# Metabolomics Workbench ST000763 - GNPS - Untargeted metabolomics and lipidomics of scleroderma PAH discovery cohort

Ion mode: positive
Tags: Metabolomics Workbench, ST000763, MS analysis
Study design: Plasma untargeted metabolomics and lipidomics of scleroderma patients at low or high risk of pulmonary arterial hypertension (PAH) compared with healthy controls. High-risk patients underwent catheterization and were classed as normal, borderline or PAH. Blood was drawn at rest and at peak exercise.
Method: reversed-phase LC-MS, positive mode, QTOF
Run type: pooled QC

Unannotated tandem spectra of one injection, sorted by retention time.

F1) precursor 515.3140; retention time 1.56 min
ms2 = [
    (515.3101, 100),
    (478.3325, 12),
    (104.1078, 8),
    (485.7722, 7),
    (431.1899, 5),
    (313.2720, 4),
    (475.2107, 4),
    (513.6725, 3),
    (419.1720, 2),
    (162.9486, 2),
    (260.9221, 2),
    (184.0738, 2),
    (242.9101, 2),
    (478.2725, 2)
]

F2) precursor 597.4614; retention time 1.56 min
ms2 = [
    (496.3372, 100),
    (597.4647, 26),
    (497.3416, 13),
    (184.0736, 10),
    (535.2858, 6),
    (478.3441, 3),
    (104.1066, 3),
    (518.3133, 3),
    (513.1860, 3),
    (537.2984, 3),
    (479.3290, 3),
    (498.3494, 2),
    (478.3257, 2),
    (494.7557, 2)
]

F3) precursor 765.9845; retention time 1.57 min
ms2 = [
    (518.3200, 100),
    (459.2460, 28),
    (765.9877, 14),
    (519.3209, 3),
    (313.2737, 2),
    (104.1081, 2)
]

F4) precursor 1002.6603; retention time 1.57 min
ms2 = [
    (1002.6511, 100),
    (991.6688, 21),
    (496.3422, 8),
    (518.3182, 7),
    (534.2981, 3),
    (992.6630, 2),
    (754.9879, 2),
    (616.1785, 1),
    (510.3592, 1),
    (459.2552, 1),
    (478.3254, 1),
    (184.0757, 1),
    (497.3368, 1),
    (992.6366, 1)
]

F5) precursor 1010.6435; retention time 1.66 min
ms2 = [
    (518.3186, 100),
    (1010.6348, 77),
    (544.3370, 65),
    (519.3217, 27),
    (520.3310, 21),
    (534.2977, 11),
    (485.2666, 9),
    (459.2469, 7),
    (811.4844, 5),
    (534.2781, 5),
    (496.3294, 5),
    (496.3476, 5),
    (534.3696, 4),
    (497.3419, 4)
]

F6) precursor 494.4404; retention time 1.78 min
ms2 = [
    (494.4380, 100),
    (438.1732, 38),
    (88.1134, 38),
    (435.1728, 37),
    (477.2191, 27),
    (435.2764, 20),
    (229.0044, 18),
    (459.3445, 14),
    (256.2940, 11),
    (163.0145, 11),
    (231.0024, 10),
    (283.1764, 10),
    (435.3014, 10),
    (183.0334, 9)
]

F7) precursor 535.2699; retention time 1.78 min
ms2 = [
    (535.2706, 100),
    (518.2603, 40),
    (59.0628, 16),
    (475.2827, 9),
    (119.0856, 7),
    (475.3091, 4),
    (120.0884, 4),
    (476.2711, 3),
    (477.1760, 3),
    (228.9988, 3),
    (476.2219, 3),
    (517.2657, 3),
    (133.0698, 2),
    (384.2000, 2)
]

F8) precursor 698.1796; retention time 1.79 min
ms2 = [
    (638.1558, 100),
    (698.1781, 44),
    (594.1661, 19),
    (521.1385, 12),
    (656.1702, 8),
    (284.3287, 2)
]

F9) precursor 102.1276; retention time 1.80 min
ms2 = [
    (102.1297, 100),
    (60.0480, 51),
    (60.0840, 24),
    (58.0697, 4),
    (74.1024, 2)
]

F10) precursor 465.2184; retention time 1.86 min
ms2 = [
    (235.1478, 100),
    (331.1458, 55),
    (220.1243, 36),
    (465.2213, 30),
    (237.1627, 25),
    (281.1111, 15),
    (119.0847, 10),
    (259.0137, 8),
    (313.1361, 8),
    (197.0717, 8),
    (131.0839, 7),
    (223.1494, 7),
    (299.1216, 6),
    (213.0514, 5)
]

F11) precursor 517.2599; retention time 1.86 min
ms2 = [
    (517.2537, 100),
    (458.2906, 93),
    (119.0846, 62),
    (414.2700, 22),
    (457.2898, 13),
    (133.0638, 11),
    (105.0683, 6),
    (161.0175, 6),
    (461.1458, 5),
    (458.3149, 5),
    (203.1753, 5),
    (104.1064, 5),
    (397.1688, 4)
]

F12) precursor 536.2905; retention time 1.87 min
ms2 = [
    (435.1683, 100),
    (229.0021, 30),
    (491.2325, 22),
    (536.2879, 22),
    (183.0401, 9),
    (519.2699, 6),
    (165.0310, 6),
    (379.1108, 6),
    (417.1679, 4),
    (477.1799, 2),
    (281.0517, 2),
    (147.0202, 2)
]

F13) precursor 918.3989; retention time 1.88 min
ms2 = [
    (918.3939, 100),
    (638.1555, 76),
    (594.1663, 10),
    (656.1657, 4),
    (521.1382, 4)
]

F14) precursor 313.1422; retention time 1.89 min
ms2 = [
    (149.0237, 100),
    (91.0547, 71),
    (205.0891, 35),
    (220.1181, 26),
    (235.1454, 21),
    (220.1301, 11),
    (239.0679, 6),
    (65.0407, 4)
]

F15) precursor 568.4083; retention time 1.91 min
ms2 = [
    (510.3561, 100),
    (568.4080, 13),
    (184.0739, 12),
    (492.3461, 6),
    (104.1073, 3)
]

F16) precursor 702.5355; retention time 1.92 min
ms2 = [
    (702.5307, 100),
    (503.3046, 12),
    (685.5067, 5),
    (133.0841, 3),
    (177.1114, 2),
    (459.2844, 2),
    (309.1926, 1),
    (265.1623, 1),
    (184.0708, 1),
    (643.3318, 1),
    (89.0605, 1),
    (221.1366, 1),
    (256.2977, 1)
]

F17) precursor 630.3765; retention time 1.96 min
ms2 = [
    (630.3763, 100),
    (531.2753, 26),
    (119.0859, 8),
    (532.3401, 5),
    (100.1138, 4),
    (397.1955, 4),
    (527.2073, 4),
    (548.3104, 4),
    (263.1270, 4),
    (570.1797, 3),
    (613.3172, 2),
    (133.0676, 2),
    (411.1782, 2),
    (532.3213, 2)
]

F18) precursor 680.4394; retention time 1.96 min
ms2 = [
    (680.4424, 100),
    (540.3117, 62),
    (620.1748, 42),
    (184.0705, 35),
    (620.2350, 14),
    (622.4067, 12),
    (620.2079, 10),
    (619.1749, 8),
    (622.3873, 6),
    (203.0063, 5),
    (104.1077, 5),
    (620.1505, 4),
    (532.3383, 4),
    (510.3545, 4)
]

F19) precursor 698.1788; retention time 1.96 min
ms2 = [
    (638.1566, 100),
    (698.1778, 46),
    (594.1648, 18),
    (521.1383, 12),
    (656.1631, 6),
    (498.1447, 2)
]

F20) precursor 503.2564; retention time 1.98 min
ms2 = [
    (503.2536, 100),
    (447.1898, 58),
    (313.1205, 40),
    (171.1153, 10),
    (283.1076, 8),
    (227.0486, 8),
    (391.1324, 7),
    (369.1814, 5),
    (175.0144, 5),
    (229.0071, 3),
    (83.0499, 2),
    (141.0717, 2),
    (119.0816, 2),
    (257.0590, 2)
]

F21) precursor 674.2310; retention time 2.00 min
ms2 = [
    (614.1782, 100),
    (616.1742, 48),
    (674.2256, 11),
    (555.1630, 6),
    (143.1537, 3),
    (557.1564, 2)
]

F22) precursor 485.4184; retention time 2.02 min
ms2 = [
    (485.4119, 100),
    (285.1823, 28),
    (468.3837, 20),
    (286.1815, 18),
    (283.1758, 16),
    (284.1825, 13),
    (89.0603, 7),
    (133.0889, 6),
    (468.2801, 4),
    (432.3669, 4),
    (179.1215, 4),
    (403.3235, 3),
    (189.1606, 2),
    (119.0837, 2)
]

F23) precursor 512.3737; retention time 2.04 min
ms2 = [
    (184.0737, 100),
    (456.1389, 92),
    (494.3499, 70),
    (185.0768, 40),
    (186.0782, 38),
    (327.2006, 29),
    (104.1072, 27),
    (455.1351, 24),
    (477.3913, 14),
    (459.3853, 13),
    (495.4068, 9),
    (105.1090, 8),
    (125.0009, 7),
    (86.0983, 5)
]

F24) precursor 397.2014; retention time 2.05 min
ms2 = [
    (397.2032, 100),
    (119.0868, 60),
    (263.1249, 16),
    (352.3265, 12),
    (335.2928, 8),
    (133.0668, 6),
    (135.0806, 6),
    (352.3122, 4),
    (129.0646, 4),
    (157.0950, 3),
    (263.1461, 3),
    (156.0918, 2),
    (133.1011, 2),
    (199.1174, 2)
]

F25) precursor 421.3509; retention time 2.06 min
ms2 = [
    (133.0832, 100),
    (239.1475, 88),
    (314.0101, 43),
    (257.0034, 39),
    (326.0428, 37),
    (403.2422, 28),
    (404.1717, 21),
    (403.3145, 21),
    (143.1585, 16),
    (89.0600, 10),
    (81.0650, 6),
    (177.1127, 5),
    (157.0110, 4),
    (59.0619, 3)
]

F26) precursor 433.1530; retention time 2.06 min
ms2 = [
    (433.1538, 100),
    (377.0888, 24),
    (321.0298, 12),
    (335.1770, 10),
    (223.0517, 7),
    (244.9972, 6),
    (279.1142, 5),
    (147.1162, 4),
    (271.2047, 4),
    (215.1434, 4),
    (159.0811, 2),
    (147.0180, 2),
    (213.1648, 2),
    (193.0419, 1)
]

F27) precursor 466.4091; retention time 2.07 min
ms2 = [
    (466.4073, 100),
    (431.3506, 38),
    (403.3563, 31),
    (449.3587, 29),
    (413.3374, 24),
    (239.1494, 19),
    (279.2303, 10),
    (421.3521, 4),
    (395.3346, 4),
    (389.3456, 3),
    (133.0847, 2),
    (319.2590, 2),
    (377.3194, 2),
    (333.2771, 2)
]

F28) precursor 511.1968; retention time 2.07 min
ms2 = [
    (511.1969, 100),
    (455.1345, 56),
    (184.0736, 7),
    (493.3498, 5),
    (185.0756, 3),
    (104.1068, 2)
]

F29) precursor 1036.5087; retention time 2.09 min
ms2 = [
    (531.2737, 100),
    (548.2997, 41),
    (1036.5073, 29),
    (397.1989, 6),
    (119.0861, 4),
    (411.1799, 3),
    (307.1180, 2),
    (263.1282, 2)
]

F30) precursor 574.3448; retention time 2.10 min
ms2 = [
    (574.3378, 100),
    (88.1148, 14),
    (487.2285, 13),
    (557.2813, 9),
    (557.3038, 9),
    (533.1682, 7),
    (421.1968, 5),
    (119.0869, 5),
    (539.2855, 5),
    (423.2147, 4),
    (271.1375, 4),
    (487.2551, 4),
    (454.1833, 3),
    (235.1162, 3)
]
